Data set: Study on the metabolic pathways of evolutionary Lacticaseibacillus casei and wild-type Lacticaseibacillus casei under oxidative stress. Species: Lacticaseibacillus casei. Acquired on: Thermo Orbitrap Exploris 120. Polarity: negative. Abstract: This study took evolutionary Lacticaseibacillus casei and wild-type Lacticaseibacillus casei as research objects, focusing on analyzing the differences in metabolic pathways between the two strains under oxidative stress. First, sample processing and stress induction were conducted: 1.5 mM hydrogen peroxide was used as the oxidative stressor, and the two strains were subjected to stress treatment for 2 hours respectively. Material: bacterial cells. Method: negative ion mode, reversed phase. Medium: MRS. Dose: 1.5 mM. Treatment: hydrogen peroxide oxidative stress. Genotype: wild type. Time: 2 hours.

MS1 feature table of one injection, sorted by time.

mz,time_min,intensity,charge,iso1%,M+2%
669.2848,2.81,8.4e5,1,34,-
466.1940,2.81,8.3e5,1,22,-
88.0040,2.81,7.0e5,-,-,-
372.1886,2.81,4.8e5,-,-,-
749.3593,2.81,2.1e6,1,39,10
373.1728,2.81,7.6e5,1,15,-
435.2360,2.81,6.8e5,1,24,-
302.1722,2.81,6.0e5,1,16,-
650.2534,2.82,4.2e5,1,31,-
886.3453,2.82,7.9e5,2,96,-
741.3907,2.82,6.4e5,1,33,-
623.2434,2.82,4.6e5,1,30,-
777.4019,2.83,2.0e6,1,32,8
414.1993,2.83,1.1e6,-,-,-
869.3432,2.83,4.5e5,2,84,-
503.2362,2.83,4.2e5,-,-,-
632.2723,2.83,1.0e6,1,32,10
855.3488,2.83,5.9e5,1,50,-
935.4231,2.83,5.5e5,1,48,-
304.1514,2.83,4.9e5,-,-,-
291.0987,2.83,4.9e5,-,-,-
472.2055,2.83,4.4e5,-,-,-
877.4078,2.83,4.2e5,1,45,-
221.0932,2.84,1.5e6,1,13,-
393.1546,2.84,7.3e5,1,18,35
217.1194,2.84,6.7e5,-,-,-
332.1464,2.84,5.8e5,-,-,-
318.1671,2.84,4.6e5,-,-,-
345.1778,2.84,2.5e6,1,15,-
642.3221,2.84,1.1e6,1,29,9
430.1942,2.84,1.1e6,1,20,-
667.2694,2.84,8.2e5,1,36,-
349.1513,2.84,6.8e5,-,-,-
777.3047,2.84,5.7e5,2,79,-
812.3052,2.84,4.9e5,1,38,-
279.1351,2.84,1.3e6,1,16,-
297.0858,2.84,6.6e5,-,-,-
618.2631,2.85,3.4e6,1,25,5
973.3310,2.85,1.6e6,1,47,13
435.1882,2.85,1.6e6,1,22,-
486.1620,2.85,1.2e6,2,48,-
602.2798,2.85,1.0e6,1,30,-
964.4506,2.85,7.4e5,1,45,13
519.2312,2.85,6.3e5,-,-,-
765.3069,2.85,5.8e5,1,48,-
646.7618,2.85,5.5e5,2,68,-
472.2404,2.85,4.4e5,-,-,-
244.1303,2.85,2.6e6,1,10,-
978.4274,2.85,1.5e6,1,51,15
697.3154,2.85,1.0e6,1,39,-
696.2965,2.85,6.8e5,-,-,-
797.8240,2.86,2.1e6,2,81,-
937.4018,2.86,9.3e5,1,43,-
461.1889,2.86,8.7e5,1,22,-
188.0565,2.86,6.0e5,-,-,-
542.2584,2.86,4.9e5,-,-,-
550.1914,2.86,2.4e6,2,49,-
771.3039,2.86,1.8e6,2,78,-
651.3585,2.86,7.2e5,1,30,-
679.3062,2.86,6.3e5,1,33,-
561.1587,2.86,5.0e5,2,42,-
773.2488,2.86,4.2e5,1,24,-
667.3058,2.87,3.2e6,1,33,8
880.3814,2.87,2.1e6,1,46,14
398.2044,2.87,1.8e6,1,19,-
784.3488,2.87,1.3e6,1,36,12
696.7691,2.87,1.2e6,2,78,-
342.1305,2.87,8.0e5,1,18,-
359.1571,2.87,7.9e5,1,17,-
385.2092,2.87,5.6e5,-,-,-
795.3649,2.87,2.4e6,1,45,10
640.2943,2.87,1.6e6,1,34,-
834.3871,2.87,1.3e6,-,-,-
502.2156,2.87,5.9e5,1,21,-
777.3647,2.87,5.2e5,1,38,-
801.3650,2.87,4.9e5,1,49,-
591.2543,2.87,4.5e5,-,-,-
245.1143,2.88,2.9e6,1,10,-
511.2161,2.88,2.0e6,1,26,-
355.1985,2.88,1.0e6,1,18,-
331.1784,2.88,5.9e5,1,28,-
734.7977,2.88,4.7e5,2,77,-
358.1982,2.89,3.0e6,1,18,-
227.1038,2.89,1.3e6,1,13,-
625.2598,2.89,8.7e5,1,33,-
639.3113,2.89,6.0e5,-,-,-
440.2268,2.89,1.1e6,1,20,23
559.2371,2.89,6.1e5,1,23,-
927.4572,2.89,4.4e5,1,48,-
315.1675,2.90,1.1e6,1,17,-
751.2912,2.90,5.4e5,1,23,-
101.0244,2.90,1.6e6,-,-,-
435.2004,2.90,1.1e6,1,23,-
484.2415,2.90,8.9e5,-,-,-
688.2988,2.90,5.5e5,2,63,-
430.1943,2.91,1.5e6,-,-,-
201.0882,2.91,1.5e6,1,10,-
890.4499,2.91,1.1e6,1,43,13
532.2262,2.91,1.0e6,1,25,-
286.1774,2.91,6.1e5,-,-,-
538.2634,2.91,5.9e5,-,-,-
116.0717,2.91,5.1e5,-,-,-
853.8588,2.91,4.5e5,2,136,-
159.0776,2.91,4.3e5,-,-,-
365.1596,2.91,1.3e6,1,18,27
457.2309,2.91,1.0e6,1,19,-
637.2953,2.91,1.0e6,1,30,-
584.2560,2.91,8.6e5,2,54,-
767.3342,2.91,5.2e5,-,-,-
866.4036,2.91,4.6e5,1,56,-
474.1847,2.91,4.4e5,-,-,-
471.2094,2.91,4.2e5,-,-,-
485.2368,2.92,2.7e6,1,22,-
369.2143,2.92,2.6e6,1,19,-
302.1359,2.92,1.7e6,1,15,-
513.2317,2.92,1.4e6,1,23,-
881.3650,2.92,1.2e6,1,45,15
582.2893,2.92,1.1e6,1,30,-
941.4347,2.92,7.1e5,1,48,18
722.3961,2.92,1.9e6,1,35,10
582.3253,2.92,1.6e6,1,37,7
568.2742,2.92,1.5e6,1,23,-
341.1829,2.92,1.4e6,1,22,-
580.2743,2.92,1.3e6,1,28,-
341.1466,2.92,1.3e6,1,17,-
445.1938,2.92,6.8e5,-,-,-
316.1516,2.92,6.0e5,1,16,-
274.1409,2.93,2.6e6,1,11,-
909.3780,2.93,1.2e6,1,64,27
389.0726,2.93,1.1e6,1,19,-
374.1569,2.93,9.1e5,1,20,-
386.2044,2.93,7.5e5,-,-,-
728.3417,2.93,5.8e5,2,90,-
491.2362,2.93,4.7e5,-,-,-
695.3004,2.93,1.0e6,-,-,-
284.1617,2.93,7.2e5,1,16,-
538.2274,2.93,6.8e5,-,-,-
344.1826,2.93,5.9e5,-,-,-
976.4388,2.93,5.2e5,2,101,-
752.3223,2.94,2.3e6,1,39,12
217.1194,2.94,2.1e6,1,9,-
570.2532,2.94,1.3e6,1,28,-
330.1673,2.94,1.2e6,1,15,-
853.3701,2.94,1.2e6,-,-,-
657.2855,2.94,8.8e5,1,30,-
357.2506,2.94,8.1e5,1,19,-
825.3301,2.94,4.9e5,2,96,-
284.1253,2.94,3.4e6,1,16,-
332.1464,2.94,1.9e6,1,15,-
502.2330,2.94,5.7e5,1,38,-
318.1670,2.94,5.6e5,-,-,-
215.1037,2.94,4.4e5,-,-,-
710.3118,2.95,8.5e5,1,38,-
493.2418,2.95,7.9e5,1,23,-
281.0813,2.95,7.8e5,-,-,-
455.2260,2.95,6.2e5,-,-,-
326.1359,2.95,4.9e5,-,-,-
320.1020,2.95,4.8e5,-,-,-
310.1772,2.95,4.7e5,-,-,-
424.1837,2.95,1.6e6,1,19,-
497.2729,2.95,1.6e6,1,23,-
688.3527,2.95,1.0e6,1,33,-
662.1882,2.95,1.0e6,2,47,-
371.1935,2.95,9.4e5,-,-,-
624.2641,2.95,7.0e5,-,-,-
586.2481,2.95,6.8e5,1,24,-
625.3002,2.95,6.2e5,1,19,-
544.2265,2.95,5.7e5,-,-,-
527.2471,2.95,5.3e5,-,-,-
517.2267,2.96,2.4e6,1,28,-
611.2325,2.96,7.5e5,1,30,-
470.2259,2.96,6.1e5,-,-,-
610.3310,2.96,5.8e5,1,30,-
469.2061,2.96,4.4e5,-,-,-
767.8423,2.96,8.0e5,1,37,-
600.2094,2.96,6.3e5,2,66,-
304.1305,2.96,5.0e5,-,-,-
725.8093,2.96,4.7e5,2,58,-
605.2585,2.96,4.3e5,-,-,-
712.3277,2.97,2.9e6,1,31,6
508.1689,2.97,2.0e6,1,22,-
416.1310,2.97,1.5e6,1,19,-
365.1467,2.97,1.1e6,1,24,-
754.3207,2.97,7.8e5,2,74,-
651.3477,2.97,5.0e5,-,-,-
349.0805,2.97,2.2e6,1,15,-
624.3001,2.97,1.3e6,-,-,-
300.1566,2.97,1.3e6,1,14,-
398.2046,2.97,1.1e6,1,18,-
759.8279,2.97,6.7e5,2,82,-
378.1791,2.97,5.0e5,-,-,-
749.3123,2.97,4.4e5,1,42,-
373.1729,2.98,1.9e6,1,14,-
227.1038,2.98,2.6e6,1,12,-
578.6889,2.98,1.9e6,-,-,-
316.1516,2.98,1.9e6,1,14,-
765.3548,2.98,1.4e6,1,40,-
576.2347,2.98,9.9e5,1,32,-
833.3819,2.98,8.4e5,1,49,-
378.1308,2.98,4.2e5,-,-,-
330.2036,2.99,2.2e6,1,16,-
288.1566,2.99,1.4e6,1,15,-
526.2638,2.99,8.1e5,1,22,-
331.1622,2.99,6.7e5,-,-,-
653.3628,2.99,6.1e5,1,48,-
412.1840,2.99,5.7e5,-,-,-
802.8466,2.99,4.7e5,2,94,-
788.3395,2.99,4.5e5,2,90,-
275.1039,2.99,4.2e5,-,-,-
586.2847,2.99,3.3e6,1,25,6
570.2533,2.99,1.1e6,-,-,-
628.2583,2.99,1.0e6,1,31,-
579.2417,2.99,4.7e5,-,-,-
479.1784,2.99,4.3e5,1,28,-
399.1887,3.00,1.8e6,1,20,-
831.3574,3.00,1.1e6,2,84,-
533.2101,3.00,9.1e5,1,26,-
89.0265,3.00,6.1e5,-,-,-
768.3496,3.00,5.6e5,1,33,-
472.2051,3.00,5.4e5,-,-,-
431.1786,3.00,5.3e5,-,-,-
417.1992,3.00,4.6e5,-,-,-
364.1281,3.00,4.3e5,-,-,-
446.1686,3.00,1.4e6,1,23,-
708.3329,3.00,1.3e6,1,33,-
584.2690,3.00,6.8e5,-,-,-
336.1204,3.00,4.3e5,-,-,-
920.4129,3.01,1.8e6,1,56,18
710.3486,3.01,1.6e6,1,36,-
358.1983,3.01,1.2e6,-,-,-
318.1098,3.01,6.2e5,-,-,-
914.9225,3.01,4.3e5,2,95,-
773.3522,3.01,1.7e6,2,87,-
726.8228,3.01,1.5e6,2,75,-
821.3503,3.01,1.4e6,2,75,-
719.3000,3.01,1.3e6,1,32,-
318.1673,3.01,7.8e5,-,-,-
369.2144,3.01,6.4e5,-,-,-
74.8081,3.01,5.4e5,-,-,-
438.2359,3.01,5.3e5,-,-,-
655.3068,3.01,4.7e5,-,-,-
992.4435,3.01,4.7e5,1,53,-
776.3601,3.01,4.3e5,1,53,-
754.3392,3.01,1.9e6,1,34,8
268.1780,3.01,1.7e6,-,-,-
632.3055,3.01,1.3e6,1,34,-
389.0727,3.01,8.7e5,-,-,-
805.3507,3.01,6.4e5,1,34,-
796.8458,3.01,5.5e5,2,90,-
397.2207,3.01,5.3e5,-,-,-
410.1242,3.01,4.2e5,-,-,-
356.1464,3.02,2.9e6,1,18,-
798.3639,3.02,1.4e6,1,43,12
579.1907,3.02,9.1e5,2,36,-
391.2088,3.02,7.9e5,1,23,-
948.9294,3.02,7.8e5,2,144,-
971.9323,3.02,6.7e5,2,100,-
169.0143,3.02,6.2e5,-,-,-
832.3552,3.02,5.8e5,-,-,-
734.3488,3.02,3.0e6,1,39,11
904.4186,3.02,1.1e6,1,56,-
797.4176,3.02,1.1e6,1,50,-
688.3170,3.02,5.9e5,-,-,-
866.4032,3.02,5.5e5,-,-,-
669.3218,3.02,5.0e5,-,-,-
778.3656,3.02,4.9e5,1,44,-
936.4082,3.03,2.8e6,1,48,18
451.6292,3.03,2.3e6,2,40,-
904.2661,3.03,1.8e6,1,36,17
809.3820,3.03,1.0e6,1,39,-
667.3069,3.03,4.9e5,-,-,-
509.1663,3.03,4.7e5,-,-,-
283.1202,3.03,1.1e6,-,-,-
609.6669,3.03,8.2e5,2,43,-
454.2669,3.03,5.4e5,1,30,-
300.1930,3.03,5.3e5,-,-,-
648.2739,3.04,3.2e6,1,31,-
893.3822,3.04,9.0e5,1,55,23
302.1624,3.04,8.7e5,-,-,-
387.1887,3.04,7.9e5,-,-,-
545.1299,3.04,6.5e5,-,-,-
302.1360,3.04,2.2e6,1,16,-
585.2716,3.04,7.9e5,-,-,-
973.4510,3.04,6.1e5,1,42,-
357.2147,3.04,4.3e5,-,-,-
321.1094,3.05,2.0e6,1,18,-
422.1569,3.05,1.9e6,1,26,-
275.1039,3.05,1.5e6,1,14,-
751.8308,3.05,1.4e6,2,67,-
380.1462,3.05,5.0e5,-,-,-
540.2792,3.05,4.9e5,-,-,-
767.3715,3.05,4.8e5,-,-,-
851.4395,3.05,2.5e6,1,51,13
101.0245,3.05,1.7e6,-,-,-
677.2898,3.05,1.6e6,1,35,-
754.2878,3.05,1.5e6,2,85,-
734.3118,3.05,1.1e6,1,46,-
385.2093,3.05,7.0e5,-,-,-
484.2057,3.05,6.6e5,-,-,-
500.2354,3.05,5.0e5,-,-,-
830.3889,3.06,5.5e5,2,83,-
308.1384,3.06,5.3e5,-,-,-
810.3663,3.06,5.2e5,1,55,-
402.1993,3.06,4.2e5,-,-,-
341.1830,3.06,1.8e6,1,18,-
762.3071,3.06,9.7e5,1,31,-
654.1910,3.06,8.1e5,2,66,-
995.4446,3.06,6.2e5,1,47,-
528.2797,3.06,5.8e5,-,-,-
594.2897,3.06,5.5e5,-,-,-
145.0507,3.06,5.1e5,-,-,-
335.1359,3.06,4.9e5,-,-,-
654.3113,3.06,4.8e5,-,-,-
696.3336,3.06,4.3e5,-,-,-
543.2424,3.07,1.3e6,1,26,-
302.1723,3.07,1.2e6,-,-,-
933.4468,3.07,5.0e5,-,-,-
527.2846,3.07,5.0e5,-,-,-
434.2149,3.07,4.4e5,-,-,-
525.2683,3.07,2.0e6,-,-,-
258.1461,3.07,1.9e6,-,-,-
783.3461,3.07,1.6e6,2,86,-
691.2797,3.07,1.2e6,1,31,15
628.2960,3.07,1.0e6,1,32,-
596.3052,3.07,8.2e5,1,37,-
681.3224,3.07,7.9e5,1,35,-
251.1039,3.07,7.7e5,-,-,-
584.2689,3.07,6.6e5,-,-,-
805.3871,3.07,6.4e5,-,-,-
590.2493,3.07,6.3e5,1,33,-
862.3695,3.07,5.5e5,1,47,27
360.1413,3.07,5.0e5,-,-,-
901.9044,3.07,4.2e5,2,90,-
790.3385,3.07,4.1e5,-,-,-
552.2793,3.08,2.9e6,1,28,-
613.2959,3.08,2.8e6,1,25,-
215.1038,3.08,1.2e6,-,-,-
470.1908,3.08,1.1e6,-,-,-
715.3280,3.08,9.8e5,1,36,-
880.4193,3.08,8.4e5,1,54,-
421.1848,3.08,8.0e5,-,-,-
573.2517,3.08,6.7e5,-,-,-
498.1373,3.08,5.9e5,2,30,-
598.2845,3.08,1.6e6,1,23,-
559.2740,3.08,1.1e6,1,18,-
917.3714,3.08,9.5e5,2,81,-
835.3994,3.08,6.9e5,1,39,-
569.6837,3.08,6.6e5,2,40,-
401.1121,3.08,5.6e5,-,-,-
439.2200,3.08,4.7e5,-,-,-
793.3862,3.08,4.3e5,-,-,-
470.2258,3.08,2.0e6,1,24,-
780.3202,3.08,1.3e6,2,77,-
298.1411,3.08,1.2e6,-,-,-
350.1358,3.08,1.1e6,1,16,-
341.1467,3.08,1.1e6,1,16,-
631.1880,3.08,7.7e5,2,53,-
343.1298,3.08,7.3e5,-,-,-
843.3690,3.08,6.0e5,2,79,-
201.1246,3.08,4.4e5,-,-,-
743.8320,3.08,4.2e5,-,-,-
559.2384,3.08,4.2e5,-,-,-
278.1148,3.09,2.5e6,1,14,-
346.1620,3.09,2.3e6,-,-,-
344.1827,3.09,2.1e6,-,-,-
513.2319,3.09,2.0e6,1,24,-
728.3232,3.09,1.8e6,-,-,-
729.3035,3.09,1.6e6,1,39,-
499.2525,3.09,1.5e6,1,20,-
853.3703,3.09,1.4e6,1,44,-
806.3817,3.09,1.1e6,2,63,-
676.3073,3.09,1.1e6,-,-,-
443.2267,3.09,9.1e5,1,21,-
292.1305,3.09,7.8e5,-,-,-
977.4338,3.09,7.2e5,1,68,28
740.3597,3.09,6.7e5,1,39,-
290.0883,3.09,5.1e5,-,-,-
456.2462,3.09,5.0e5,-,-,-
400.2204,3.09,4.3e5,-,-,-
517.2272,3.09,3.0e6,1,24,5
633.7908,3.09,1.6e6,2,62,-
281.0814,3.09,1.6e6,-,-,-
180.0667,3.09,8.9e5,-,-,-
223.0725,3.09,8.3e5,-,-,-
778.3765,3.09,7.8e5,1,46,-
459.6265,3.09,6.9e5,2,44,-
508.1685,3.09,4.7e5,-,-,-
84.7052,3.09,4.6e5,-,-,-
375.1886,3.10,1.4e6,1,11,-
901.3769,3.10,1.1e6,2,89,-
348.1201,3.10,9.0e5,1,23,-
397.1740,3.10,7.7e5,-,-,-
776.3384,3.10,6.0e5,2,75,-
345.1770,3.10,5.5e5,-,-,-
359.0622,3.10,5.5e5,-,-,-
799.3602,3.10,5.2e5,1,41,-
743.2512,3.10,4.9e5,-,-,-
383.1457,3.10,4.8e5,-,-,-
672.2835,3.10,4.5e5,-,-,-
852.3816,3.10,4.3e5,2,114,-
